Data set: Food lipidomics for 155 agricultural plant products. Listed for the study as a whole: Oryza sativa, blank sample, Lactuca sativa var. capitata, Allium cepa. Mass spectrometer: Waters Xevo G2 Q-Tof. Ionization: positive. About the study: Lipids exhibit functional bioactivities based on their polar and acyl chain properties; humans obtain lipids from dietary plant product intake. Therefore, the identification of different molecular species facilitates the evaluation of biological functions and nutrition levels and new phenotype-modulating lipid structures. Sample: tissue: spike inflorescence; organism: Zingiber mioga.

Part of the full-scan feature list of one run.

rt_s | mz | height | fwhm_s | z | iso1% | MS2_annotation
369 | 798.644 | 1.8e4 | 12 | 1 | 46 |
369 | 780.634 | 6.5e3 | 13 | - | - |
371 | 832.701 | 1.2e5 | 9 | 1 | 61 | Sitoindoside I, C51H90O7 [M+NH4]+
371 | 1048.802 | 9.1e4 | 9 | 1 | 66 |
371 | 397.382 | 1.6e4 | 9 | 1 | 30 |
371 | 681.658 | 9.4e3 | 9 | - | - |
371 | 401.289 | 6.5e3 | 9 | - | - |
373 | 695.556 | 2.9e3 | 10 | - | - |
375 | 692.618 | 1.0e4 | 7 | - | - | C43H82NO5+
375 | 1074.811 | 7.4e3 | 9 | 1 | 76 |
375 | 631.568 | 6.0e3 | 10 | - | - |
377 | 858.717 | 5.0e4 | 6 | 1 | 59 | C53H96NO7+
377 | 870.695 | 1.2e4 | 22 | 1 | 60 | PC 42:2, C50H96NO8P [M+H]+
377 | 642.601 | 7.5e3 | 5 | 1 | 43 |
381 | 682.669 | 7.2e3 | 6 | 1 | 48 |
381 | 744.593 | 4.3e3 | 6 | 1 | 55 |
383 | 400.285 | 2.8e3 | 12 | 1 | 32 |
384 | 1024.802 | 1.4e5 | 8 | 1 | 66 | C59H110NO12+
384 | 928.759 | 4.6e4 | 8 | 1 | 67 | C57H102NO8+
384 | 969.788 | 4.8e3 | 10 | 1 | 98 |
384 | 610.541 | 4.1e3 | 8 | 1 | 38 |
384 | 300.233 | 3.3e3 | 12 | - | - |
384 | 575.502 | 3.1e3 | 12 | - | - |
385 | 694.667 | 1.8e4 | 5 | - | - |
387 | 844.685 | 4.7e4 | 8 | 1 | 53 | C48H93NO10 [M+H]+
387 | 1144.891 | 1.0e4 | 8 | 1 | 67 |
387 | 682.634 | 5.2e3 | 8 | - | - |
387 | 1154.839 | 4.0e3 | 16 | 1 | 87 |
387 | 1171.868 | 3.7e3 | 14 | - | - |
389 | 1050.816 | 4.0e4 | 7 | 1 | 68 |
389 | 954.773 | 1.1e4 | 10 | 1 | 58 | C59H104NO8+
389 | 414.299 | 6.7e3 | 12 | 1 | 32 |
389 | 1462.978 | 3.9e3 | 9 | 1 | 84 |
391 | 884.716 | 3.1e3 | 10 | - | - |
392 | 830.708 | 1.2e4 | 6 | 1 | 27 |
392 | 694.633 | 1.1e4 | 4 | 1 | 44 |
394 | 1076.832 | 3.2e3 | 8 | 1 | 79 |
395 | 808.663 | 5.4e3 | 10 | - | - |
395 | 826.674 | 1.4e4 | 9 | 1 | 53 |
395 | 1126.846 | 2.6e3 | 18 | - | - |
396 | 696.684 | 9.9e3 | 7 | 1 | 43 |
396 | 1032.808 | 5.7e3 | 8 | 1 | 51 |
397 | 809.666 | 2.9e3 | 10 | - | - |
398 | 860.730 | 1.4e4 | 5 | 1 | 58 |
398 | 690.504 | 3.1e3 | 50 | - | - |
400 | 1058.826 | 3.2e3 | 6 | 1 | 100 |
400 | 1157.850 | 2.7e3 | 18 | - | - |
401 | 1026.817 | 2.6e4 | 5 | 1 | 71 |
401 | 300.232 | 3.1e3 | 12 | - | - |
402 | 633.580 | 8.6e3 | 5 | 1 | 48 |
402 | 858.701 | 5.5e3 | 8 | 1 | 49 |
402 | 886.749 | 3.8e3 | 5 | - | - |
402 | 1145.885 | 3.5e3 | 10 | 1 | 75 |
403 | 752.600 | 2.7e3 | 12 | 1 | 45 |
404 | 659.595 | 1.8e4 | 6 | 1 | 46 |
404 | 930.774 | 8.2e3 | 10 | 1 | 67 |
404 | 1464.989 | 7.3e3 | 9 | 1 | 80 |
404 | 770.612 | 5.3e3 | 12 | 1 | 46 |
405 | 1070.816 | 2.8e3 | 11 | 1 | 63 |
407 | 670.632 | 2.5e4 | 6 | 1 | 48 | DG 38:0, C41H80O5 [M+NH4]+
407 | 1171.863 | 5.7e3 | 18 | - | - |
408 | 1052.832 | 1.7e4 | 8 | 1 | 80 |
411 | 956.790 | 4.8e3 | 8 | 1 | 71 |
411 | 1078.850 | 2.9e3 | 4 | 1 | 76 |
411 | 682.633 | 4.8e3 | 9 | 1 | 55 |
412 | 1172.873 | 4.4e3 | 22 | - | - |
413 | 1034.822 | 1.0e4 | 4 | 1 | 68 |
414 | 588.534 | 8.8e3 | 5 | 1 | 55 |
414 | 829.703 | 1.2e4 | 5 | 1 | 73 |
414 | 872.714 | 1.0e4 | 7 | 1 | 49 |
414 | 1128.872 | 3.6e3 | 10 | 1 | 57 |
415 | 898.725 | 3.7e3 | 16 | - | - |
415 | 1136.826 | 3.4e3 | 19 | - | - |
416 | 1110.844 | 4.3e3 | 15 | 1 | 76 |
416 | 1127.870 | 3.7e3 | 8 | - | - |
416 | 1060.837 | 3.4e3 | 5 | 1 | 67 |
418 | 1467.006 | 1.6e4 | 8 | 1 | 91 |
418 | 940.796 | 7.2e3 | 5 | 1 | 76 |
418 | 1449.983 | 3.7e3 | 8 | 1 | 91 |
420 | 1125.855 | 2.8e3 | 6 | 1 | 72 |
421 | 722.664 | 5.0e3 | 5 | 1 | 57 |
421 | 684.648 | 2.8e3 | 8 | - | - |
424 | 1054.855 | 2.6e3 | 4 | 1 | 69 |
424 | 1010.824 | 6.1e3 | 6 | 1 | 67 |
426 | 903.517 | 2.9e3 | 6 | 1 | 54 |
426 | 812.653 | 5.5e4 | 4 | 1 | 67 |
426 | 795.626 | 1.2e4 | 4 | 1 | 49 |
426 | 853.679 | 8.1e3 | 4 | - | - |
426 | 854.692 | 7.2e3 | 5 | 1 | 56 |
426 | 197.081 | 5.6e3 | 5 | - | - |
426 | 903.527 | 3.1e3 | 4 | 1 | 50 |
428 | 397.382 | 7.7e3 | 15 | 1 | 28 |
429 | 1036.838 | 6.0e3 | 6 | 1 | 75 |
429 | 301.217 | 3.3e3 | 36 | - | - |
430 | 890.721 | 1.3e5 | 6 | 1 | 63 |
430 | 932.759 | 1.1e4 | 5 | 1 | 43 |
430 | 931.749 | 1.1e4 | 5 | - | - |
430 | 918.753 | 3.0e3 | 5 | 1 | 53 |
430 | 1006.805 | 2.6e3 | 6 | 1 | 77 |
431 | 661.612 | 3.0e3 | 6 | - | - |
